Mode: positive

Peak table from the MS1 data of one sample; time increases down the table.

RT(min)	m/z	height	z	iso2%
3.32	570.598	4.1e3	-	-
3.32	765.401	3.8e3	-	-
3.32	620.343	3.7e3	-	-
3.32	870.011	3.7e3	-	-
3.33	846.271	2.1e4	-	-
3.33	939.849	1.8e4	-	-
3.33	591.645	1.7e4	3	-
3.33	939.961	1.7e4	-	-
3.33	939.739	1.4e4	3	-
3.33	830.508	8.1e3	-	-
3.33	940.302	7.9e3	-	-
3.33	185.114	6.7e3	-	-
3.33	830.683	6.5e3	-	-
3.33	905.923	6.4e3	-	-
3.33	712.229	6.3e3	-	-
3.33	604.292	5.6e3	3	-
3.33	772.608	5.0e3	-	-
3.33	857.465	4.9e3	-	-
3.33	453.721	4.6e3	-	-
3.33	830.933	4.5e3	-	-
3.33	712.370	4.4e3	-	-
3.33	771.414	4.2e3	-	-
3.33	725.185	4.1e3	-	-
3.33	648.334	3.8e3	3	-
3.33	651.056	1.9e4	-	-
3.33	705.483	1.8e4	-	-
3.33	769.613	1.4e4	-	-
3.33	651.211	1.0e4	-	-
3.33	830.597	9.0e3	-	-
3.33	712.087	8.4e3	-	-
3.33	611.978	7.0e3	3	-
3.33	431.187	6.3e3	-	-
3.33	503.254	5.1e3	2	-
3.33	484.283	4.9e3	2	-
3.33	996.509	4.8e3	-	-
3.33	886.957	4.3e3	2	-
3.33	675.354	4.3e3	-	-
3.33	944.071	4.3e3	-	-
3.33	939.518	4.1e3	-	-
3.33	713.950	3.9e3	-	-
3.34	650.980	1.8e4	-	-
3.34	651.288	7.3e3	-	-
3.34	849.867	6.7e3	-	-
3.34	705.641	6.5e3	-	-
3.34	850.060	4.2e3	-	-
3.34	996.616	4.0e3	-	-
3.34	451.784	4.0e3	-	-
3.34	199.188	3.8e3	-	-
3.34	715.508	1.8e4	-	-
3.34	858.610	1.8e4	-	-
3.34	715.344	1.5e4	3	-
3.34	715.846	1.1e4	-	-
3.34	859.011	8.0e3	-	-
3.34	819.400	7.0e3	2	-
3.34	721.843	5.7e3	-	-
3.34	603.283	4.3e3	-	-
3.34	944.172	4.3e3	-	-
3.34	760.586	4.2e3	-	-
3.34	774.702	4.1e3	-	-
3.34	468.719	4.0e3	-	-
3.35	858.412	2.1e4	-	-
3.35	858.211	1.8e4	1	-
3.35	858.819	1.3e4	-	-
3.35	869.926	9.7e3	2	-
3.35	858.005	7.8e3	-	-
3.35	715.174	6.1e3	-	-
3.35	895.623	5.8e3	-	-
3.35	866.008	4.9e3	-	-
3.35	592.935	4.7e3	-	-
3.35	895.821	4.6e3	-	-
3.35	721.665	4.3e3	3	-
3.35	746.687	4.2e3	-	-
3.35	895.424	4.1e3	-	-
3.35	240.150	1.3e4	-	-
3.35	318.192	1.1e4	2	-
3.35	534.791	5.9e3	-	-
3.35	738.386	5.8e3	-	-
3.35	746.521	5.5e3	-	-
3.35	534.541	5.2e3	2	-
3.35	907.175	5.0e3	3	-
3.35	635.377	4.9e3	-	-
3.35	896.019	3.8e3	-	-
3.36	680.884	1.6e4	-	-
3.36	680.635	1.1e4	2	-
3.36	690.624	7.0e3	-	-
3.36	681.384	6.1e3	-	-
3.36	521.304	5.8e3	3	-
3.36	846.570	5.6e3	-	-
3.36	940.403	5.5e3	-	-
3.36	738.142	5.4e3	-	-
3.36	552.501	5.2e3	-	-
3.36	690.117	4.8e3	-	-
3.36	832.595	4.5e3	-	-
3.36	552.301	4.2e3	-	-
3.36	832.796	4.0e3	-	-
3.36	552.699	3.9e3	-	-
3.36	781.955	3.7e3	-	-
3.36	833.209	3.7e3	-	-
3.36	940.184	1.2e4	-	-
3.36	490.276	9.2e3	2	-
